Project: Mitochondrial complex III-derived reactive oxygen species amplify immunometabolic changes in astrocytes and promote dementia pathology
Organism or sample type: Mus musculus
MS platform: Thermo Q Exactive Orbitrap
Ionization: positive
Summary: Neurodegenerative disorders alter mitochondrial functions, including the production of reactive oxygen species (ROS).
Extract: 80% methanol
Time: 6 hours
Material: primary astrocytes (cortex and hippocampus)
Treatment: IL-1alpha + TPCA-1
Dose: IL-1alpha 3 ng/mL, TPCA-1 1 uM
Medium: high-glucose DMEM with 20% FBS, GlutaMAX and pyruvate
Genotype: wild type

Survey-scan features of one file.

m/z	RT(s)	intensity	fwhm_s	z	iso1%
112.050	732	1.1e5	20	-	-
230.140	732	6.2e4	176	-	-
863.086	732	5.3e4	5	-	-
732.607	732	5.2e4	45	-	-
787.666	732	4.1e4	26	-	-
787.602	732	3.9e4	34	-	-
240.142	732	3.3e4	12	-	-
263.123	733	3.7e5	7	-	-
271.035	733	1.8e5	9	-	-
841.105	733	1.5e5	9	1	27
291.155	733	1.5e5	9	-	-
616.044	733	1.0e5	9	-	-
450.018	733	9.1e4	21	-	-
637.136	733	7.0e4	9	-	-
314.084	733	6.6e4	10	-	-
415.121	733	5.9e4	6	-	-
215.157	733	4.9e4	362	-	-
308.109	733	4.7e4	5	-	-
290.134	733	3.5e4	6	-	-
202.056	733	3.1e4	11	-	-
381.150	734	1.2e5	9	-	-
652.053	734	9.3e4	6	-	-
306.075	734	7.1e4	12	-	-
284.079	734	5.2e4	48	-	-
351.040	734	4.4e4	9	-	-
99.074	734	4.0e4	49	-	-
422.035	735	3.2e5	12	1	12
411.160	735	1.1e5	16	-	-
749.106	735	9.9e4	10	-	-
296.097	735	7.6e4	10	-	-
263.087	735	7.3e4	13	-	-
288.064	735	7.1e4	6	-	-
646.043	735	3.5e4	5	-	-
338.076	737	2.7e5	12	-	-
203.048	737	2.3e5	7	-	-
405.009	737	2.1e5	13	-	-
293.097	737	1.6e5	7	-	-
469.105	737	4.1e4	18	-	-
160.060	737	4.1e4	71	-	-
706.064	738	3.8e5	7	1	22
221.076	738	2.1e5	8	-	-
253.008	738	1.1e5	5	-	-
389.131	738	1.1e5	10	-	-
262.038	738	1.1e5	16	-	-
248.087	738	7.9e4	7	-	-
184.048	738	6.0e4	15	-	-
241.048	738	6.0e4	8	-	-
122.060	738	4.6e4	363	-	-
645.958	738	4.3e4	5	-	-
278.086	738	3.9e4	13	-	-
165.066	738	3.4e4	109	-	-
207.124	738	3.1e4	205	-	-
263.027	739	3.8e5	44	-	-
274.091	739	3.5e5	7	-	-
292.102	739	3.2e5	8	-	-
231.026	739	3.0e5	11	-	-
173.021	739	2.9e5	8	-	-
459.902	739	2.0e5	7	-	-
127.039	739	1.7e5	13	-	-
194.032	739	1.4e5	6	-	-
170.096	739	1.3e5	413	-	-
244.033	739	1.3e5	23	-	-
349.053	739	1.1e5	12	-	-
248.052	739	1.1e5	18	-	-
171.005	739	1.0e5	6	-	-
140.070	739	8.4e4	8	-	-
150.079	739	5.8e4	18	-	-
156.065	739	5.2e4	18	-	-
108.044	739	4.8e4	13	-	-
181.014	739	4.4e4	49	-	-
172.169	739	3.4e4	325	-	-
136.112	739	3.4e4	21	-	-
250.037	739	3.3e4	13	-	-
182.081	740	1.5e5	14	-	-
137.046	740	1.3e5	200	-	-
97.028	740	8.8e4	21	-	-
265.025	740	5.6e4	33	-	-
250.047	740	4.7e4	12	-	-
122.027	740	4.6e4	28	-	-
133.049	740	3.5e4	5	-	-
348.070	741	1.2e5	10	-	-
417.926	741	8.3e4	28	-	-
181.037	741	7.4e4	17	-	-
187.000	741	5.6e4	16	-	-
508.002	741	4.6e4	16	-	-
294.937	743	2.7e5	13	-	-
399.903	743	2.5e5	25	-	-
311.964	743	2.2e5	14	-	-
409.941	743	1.9e5	16	-	-
507.917	743	1.9e5	16	-	-
316.906	743	1.6e5	19	-	-
605.894	743	1.5e5	12	-	-
490.891	743	1.4e5	13	-	-
341.002	743	1.2e5	16	-	-
322.992	743	1.0e5	13	-	-
703.871	743	9.8e4	13	-	-
899.823	743	7.0e4	13	-	-
512.860	743	6.2e4	38	-	-
686.844	743	5.4e4	14	-	-
338.890	743	4.1e4	38	-	-
447.067	744	3.2e5	16	1	12
392.914	744	2.3e5	13	-	-
203.006	744	2.2e5	39	-	-
213.987	744	1.8e5	13	-	-
514.836	744	1.2e5	37	-	-
222.001	744	1.1e5	38	-	-
801.847	744	9.1e4	13	-	-
588.867	744	8.8e4	14	-	-
259.956	744	6.2e4	19	-	-
475.842	744	6.1e4	23	-	-
120.966	744	5.9e4	44	-	-
218.929	744	4.5e4	14	-	-
230.042	744	4.3e4	22	-	-
619.802	744	4.2e4	28	-	-
784.820	744	3.7e4	8	-	-
94.045	744	3.7e4	16	-	-
170.081	744	3.6e4	45	-	-
150.055	744	3.1e4	63	-	-
353.920	745	3.9e5	34	-	-
191.066	745	3.5e5	19	1	11
233.059	745	2.4e5	14	-	-
100.021	745	1.9e5	14	-	-
556.792	745	1.9e5	29	-	-
193.032	745	1.9e5	16	-	-
620.799	745	1.6e5	29	-	-
395.876	745	1.3e5	25	-	-
172.037	745	8.0e4	27	-	-
320.934	745	5.4e4	22	-	-
536.806	745	4.8e4	23	-	-
175.006	745	4.7e4	10	-	-
81.033	745	3.8e4	99	-	-
205.004	745	3.6e4	42	-	-
147.026	745	3.4e4	8	-	-
91.058	745	3.4e4	48	-	-
88.039	746	1.3e5	24	-	-
636.758	746	1.1e5	23	-	-
266.966	746	1.0e5	17	-	-
520.846	746	5.9e4	37	-	-
264.028	746	5.2e4	32	-	-
221.017	746	4.8e4	39	-	-
102.037	746	3.4e4	11	-	-
713.751	746	3.2e4	17	-	-
247.047	747	6.9e4	50	-	-
252.053	747	6.2e4	18	-	-
318.883	747	5.5e4	28	-	-
238.070	747	4.8e4	21	-	-
302.922	747	3.8e4	23	-	-
238.916	747	3.2e4	12	-	-
653.785	749	2.8e5	25	-	-
150.039	749	1.2e5	19	-	-
634.781	749	1.2e5	42	-	-
396.860	749	9.5e4	33	-	-
637.825	749	9.1e4	30	-	-
170.011	749	4.6e4	10	-	-
194.048	749	4.0e4	28	-	-
498.877	749	3.5e4	17	-	-
409.955	749	3.3e4	8	-	-
155.010	750	3.8e5	24	-	-
300.084	750	3.8e4	14	-	-
402.904	750	3.5e4	23	-	-
241.227	750	3.1e4	32	-	-
213.015	751	9.6e4	21	-	-
196.036	751	8.6e4	28	-	-
202.107	751	4.6e4	147	-	-
222.957	751	3.7e4	18	-	-
126.128	751	3.4e4	233	-	-
658.740	752	1.8e5	34	-	-
242.642	752	1.1e5	16	-	-
210.133	752	4.9e4	59	-	-
205.154	752	3.2e4	18	-	-
124.039	753	2.6e5	465	-	-
476.826	753	1.6e5	28	-	-
418.864	753	9.3e4	27	-	-
337.893	753	7.5e4	29	-	-
573.819	755	2.5e5	29	1	15
493.853	755	7.0e4	39	-	-
205.118	755	4.6e4	12	-	-
256.927	756	8.4e4	25	-	-
200.031	756	7.0e4	13	-	-
794.701	756	4.0e4	28	-	-
140.034	756	4.0e4	220	-	-
157.061	756	3.5e4	46	-	-
260.052	757	2.4e5	15	-	-
207.005	757	7.4e4	15	-	-
224.031	757	5.4e4	13	-	-
811.728	757	4.1e4	33	-	-
145.049	758	1.7e5	15	-	-
242.042	758	3.5e4	11	-	-
190.071	760	1.7e5	42	-	-
278.063	760	1.4e5	21	-	-
109.028	760	1.0e5	15	-	-
642.781	760	6.6e4	39	-	-
422.882	760	5.9e4	35	-	-
284.052	760	4.6e4	15	-	-
154.049	760	4.3e4	70	-	-
480.936	760	4.0e4	17	-	-
718.707	760	3.9e4	22	-	-
680.722	760	3.9e4	31	-	-
161.992	760	3.8e4	40	-	-
578.774	761	1.2e5	39	-	-
454.815	761	7.8e4	44	-	-
263.052	761	4.5e4	11	-	-
382.959	761	4.1e4	16	-	-
531.863	762	1.0e5	42	-	-
225.015	763	4.7e4	21	-	-
175.144	764	3.5e5	20	1	9
562.154	764	1.2e5	14	1	23
218.943	764	7.3e4	42	-	-
706.981	764	4.6e4	12	-	-
324.128	766	3.6e5	12	1	13
993.906	766	1.0e5	22	-	-
993.104	766	6.6e4	16	1	94
292.126	766	3.1e4	9	-	-
313.111	767	1.0e5	12	-	-
323.078	767	5.3e4	23	-	-
262.139	767	4.9e4	14	-	-
306.118	767	4.5e4	12	-	-
261.037	768	4.0e5	17	1	7
993.505	768	1.3e5	31	-	-
993.706	768	1.2e5	29	-	-
654.767	768	9.7e4	36	-	-
283.018	769	2.4e5	21	-	-
290.145	769	5.7e4	15	-	-
416.871	771	1.4e5	27	-	-
367.134	771	7.7e4	16	-	-
265.056	771	6.5e4	20	-	-
437.133	771	5.1e4	15	-	-
676.752	771	4.4e4	24	-	-
539.836	771	3.9e4	41	-	-
540.833	772	1.5e5	45	-	-
219.005	772	6.1e4	12	-	-
562.815	772	5.2e4	22	-	-
476.798	772	3.8e4	25	-	-
276.155	772	3.2e4	10	-	-
460.823	773	2.6e5	26	-	-
237.015	773	5.2e4	12	-	-
557.860	773	4.9e4	30	-	-
290.063	773	4.1e4	14	-	-
308.076	773	3.6e4	21	-	-
273.036	774	2.8e5	16	1	10
993.305	774	1.0e5	30	-	-
456.839	774	6.8e4	48	-	-
656.764	774	6.0e4	26	-	-
498.808	774	5.8e4	27	-	-
436.865	776	2.8e5	24	1	12
358.875	776	2.2e5	27	-	-
313.029	776	1.1e5	16	-	-
380.112	776	7.3e4	14	-	-
536.821	776	5.4e4	20	-	-
554.817	776	5.4e4	45	-	-
482.806	776	3.5e4	19	-	-
240.924	777	1.9e5	22	-	-
183.974	777	1.3e5	26	-	-
291.047	777	8.7e4	14	-	-
338.901	777	7.7e4	21	-	-
118.082	777	5.2e4	27	-	-
438.853	777	4.2e4	7	-	-
558.802	777	3.5e4	14	-	-
142.948	778	4.0e5	24	-	-
427.094	778	3.6e5	14	1	17
379.915	778	1.1e5	24	-	-
262.906	778	9.8e4	20	-	-
330.072	778	8.5e4	21	-	-
503.891	778	7.9e4	11	-	-
158.922	778	5.9e4	22	-	-
303.047	778	4.9e4	30	-	-
460.866	778	3.7e4	22	-	-
403.939	778	3.4e4	6	-	-
360.883	778	3.3e4	9	-	-
207.998	779	3.3e5	11	-	-
292.102	779	1.5e5	15	-	-
380.857	779	6.4e4	16	-	-
449.076	779	5.3e4	11	-	-
525.873	779	5.0e4	9	-	-
458.848	779	5.0e4	15	-	-
332.095	779	3.6e4	9	-	-
423.925	779	3.5e4	9	-	-
419.176	781	9.5e4	15	-	-
210.100	781	8.5e4	36	-	-
229.980	781	4.2e4	9	-	-
88.039	782	1.4e5	14	-	-
118.082	782	5.0e4	36	-	-
198.027	783	2.6e5	12	-	-
529.986	783	1.5e5	5	-	-
296.097	784	2.0e5	15	1	14
176.139	784	7.0e4	23	-	-
943.859	784	5.2e4	20	-	-
118.083	784	4.5e4	10	-	-
693.010	784	4.4e4	10	-	-
296.001	786	7.0e4	13	-	-
921.878	786	6.6e4	13	-	-
255.097	786	4.4e4	66	-	-
567.968	786	4.1e4	28	-	-
865.858	786	3.1e4	9	-	-
823.901	787	2.1e5	21	1	24
166.107	787	6.4e4	180	-	-
259.113	787	6.2e4	23	-	-
845.870	787	5.2e4	31	1	45
747.907	788	2.2e5	32	1	26
605.979	788	1.3e5	21	-	-
353.118	788	1.2e5	12	-	-
408.106	788	4.2e4	12	-	-
258.045	788	4.1e4	13	-	-
811.603	789	5.9e4	31	-	-
663.993	789	5.2e4	11	-	-
704.577	789	4.1e4	25	-	-
239.051	789	3.7e4	9	-	-
80.657	789	3.6e4	16	-	-
206.102	789	3.4e4	177	-	-
508.034	790	7.4e4	15	-	-
207.081	790	6.8e4	82	-	-
710.220	790	5.7e4	11	-	-
241.154	790	4.7e4	291	-	-
270.148	790	4.5e4	18	-	-
545.958	790	3.6e4	28	-	-
301.152	792	1.2e5	16	-	-
326.107	792	6.8e4	13	-	-
732.553	792	5.9e4	27	1	44
789.618	792	5.8e4	27	-	-
709.933	792	5.2e4	22	-	-
470.143	792	4.9e4	23	-	-
644.975	792	4.5e4	17	-	-
749.906	792	4.5e4	30	-	-
808.584	792	4.0e4	30	-	-
760.583	793	4.1e5	31	1	47
183.061	793	3.0e5	28	1	11
225.072	793	3.0e5	271	-	-
631.019	793	1.9e5	13	1	27
589.008	793	1.6e5	16	-	-
551.952	793	1.4e5	17	-	-
813.682	793	9.3e4	27	1	50
735.571	793	8.9e4	27	-	-
668.974	793	7.2e4	12	-	-
229.227	793	5.2e4	273	-	-
351.068	793	5.1e4	26	-	-
787.666	793	3.8e4	17	-	-
155.118	793	3.7e4	134	-	-
787.602	793	3.3e4	31	-	-
828.088	793	3.2e4	12	-	-
194.084	794	3.8e5	54	1	12
589.991	794	2.6e5	13	1	28
366.096	794	8.9e4	12	-	-
608.003	794	8.7e4	13	1	32
333.057	794	7.3e4	20	-	-
398.068	794	6.7e4	12	-	-
291.118	794	6.5e4	11	-	-
710.077	794	6.4e4	12	-	-
164.067	794	5.8e4	22	-	-
645.957	794	4.7e4	11	-	-
709.790	794	4.6e4	10	-	-
284.079	794	4.5e4	22	-	-
812.612	794	4.3e4	28	-	-
227.069	794	4.3e4	33	-	-
137.059	794	3.4e4	39	-	-
124.024	795	1.2e5	271	-	-
649.929	795	9.8e4	25	-	-
788.614	795	9.5e4	32	-	-
507.971	795	6.9e4	15	-	-
262.050	795	4.1e4	15	-	-
838.627	795	4.0e4	12	-	-
333.086	795	3.9e4	82	-	-
375.223	795	3.7e4	9	-	-
224.128	795	3.7e4	215	-	-
567.061	797	2.0e5	15	1	21
703.573	797	9.4e4	22	-	-
731.604	797	9.2e4	25	1	44
348.070	797	8.8e4	17	-	-
786.599	797	6.6e4	25	-	-
199.180	797	5.9e4	95	-	-
759.636	797	5.7e4	17	-	-
185.059	797	4.8e4	27	-	-
181.028	797	4.7e4	25	-	-
97.028	797	4.5e4	14	-	-
552.955	797	4.0e4	16	-	-
790.002	798	4.2e4	11	-	-
140.107	798	3.8e4	325	-	-
206.158	798	3.6e4	18	-	-
887.977	798	3.3e4	11	-	-
359.084	798	3.3e4	9	-	-
734.568	799	1.9e5	31	-	-
810.599	799	1.0e5	30	-	-
912.003	799	7.6e4	15	-	-
284.052	799	5.6e4	12	-	-
768.031	799	5.4e4	12	-	-
214.098	799	4.5e4	30	-	-
782.567	799	4.4e4	27	-	-
334.124	799	3.6e4	10	-	-
226.072	799	3.5e4	36	-	-
212.105	799	3.3e4	17	-	-
262.040	799	3.1e4	26	-	-
256.165	799	3.1e4	26	-	-
243.026	800	2.8e5	14	-	-
127.039	800	2.0e5	17	-	-
665.037	800	9.1e4	15	-	-
224.087	800	4.8e4	272	-	-
203.183	800	4.4e4	222	-	-
248.169	800	3.8e4	176	-	-
260.053	800	3.4e4	7	-	-
589.043	801	3.2e5	16	1	16
205.154	801	2.6e5	24	-	-
